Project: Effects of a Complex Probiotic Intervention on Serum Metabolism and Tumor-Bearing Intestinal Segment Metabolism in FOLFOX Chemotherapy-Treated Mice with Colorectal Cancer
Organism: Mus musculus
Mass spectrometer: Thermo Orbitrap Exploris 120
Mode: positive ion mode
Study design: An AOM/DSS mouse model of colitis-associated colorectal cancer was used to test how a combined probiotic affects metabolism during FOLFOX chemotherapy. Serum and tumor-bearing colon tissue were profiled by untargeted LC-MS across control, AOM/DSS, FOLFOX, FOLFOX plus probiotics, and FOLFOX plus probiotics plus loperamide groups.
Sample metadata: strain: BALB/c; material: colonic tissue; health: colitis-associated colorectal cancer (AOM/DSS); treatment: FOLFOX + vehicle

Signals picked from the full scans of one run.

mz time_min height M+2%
405.209 3.82 6.0e6 2
150.112 3.84 4.9e6 -
242.079 3.86 5.4e6 -
245.113 3.91 5.5e6 -
261.144 3.92 3.8e7 -
260.171 3.92 1.2e7 -
213.123 3.94 1.3e7 -
246.156 3.97 4.3e6 -
275.135 4.00 3.9e6 -
147.076 4.01 2.2e7 -
130.050 4.01 6.1e6 -
229.118 4.01 5.7e6 -
258.110 4.02 3.9e6 -
276.119 4.03 6.2e6 -
114.066 4.04 2.7e6 -
310.176 4.06 5.5e6 -
156.077 4.12 2.6e7 -
158.165 4.12 5.8e6 -
322.070 4.18 3.0e6 -
304.162 4.25 3.5e6 -
277.103 4.27 1.1e7 2
175.119 4.36 9.9e6 -
291.130 4.36 3.2e6 -
149.128 4.42 3.1e6 -
427.095 4.42 2.9e6 7
283.019 4.43 2.8e6 2
233.149 4.49 7.5e6 -
142.026 4.52 9.0e6 1
272.089 4.56 4.1e7 1
290.100 4.56 3.4e6 -
613.159 4.57 5.0e6 11
184.064 4.61 3.4e6 -
367.139 4.63 4.7e6 -
184.073 4.65 4.9e8 1
262.050 4.65 2.8e7 3
206.055 4.65 4.7e6 -
203.150 4.66 1.4e7 -
242.642 4.75 2.5e7 -
484.277 4.75 4.8e6 4
133.097 4.85 3.8e6 -
175.118 4.86 7.4e7 -
147.113 4.87 1.3e7 -
156.077 4.88 1.8e7 -
116.070 4.88 3.0e6 -
260.197 4.90 7.9e6 1
189.160 4.91 7.3e6 2
161.128 4.97 3.0e6 -
246.181 5.02 2.2e7 1
357.249 5.05 3.7e6 2
188.176 5.12 2.9e6 -
114.066 5.16 2.8e6 -
83.060 5.20 3.9e6 -
156.077 5.25 7.7e6 -
158.165 5.26 3.9e6 -
74.096 5.89 7.7e6 -
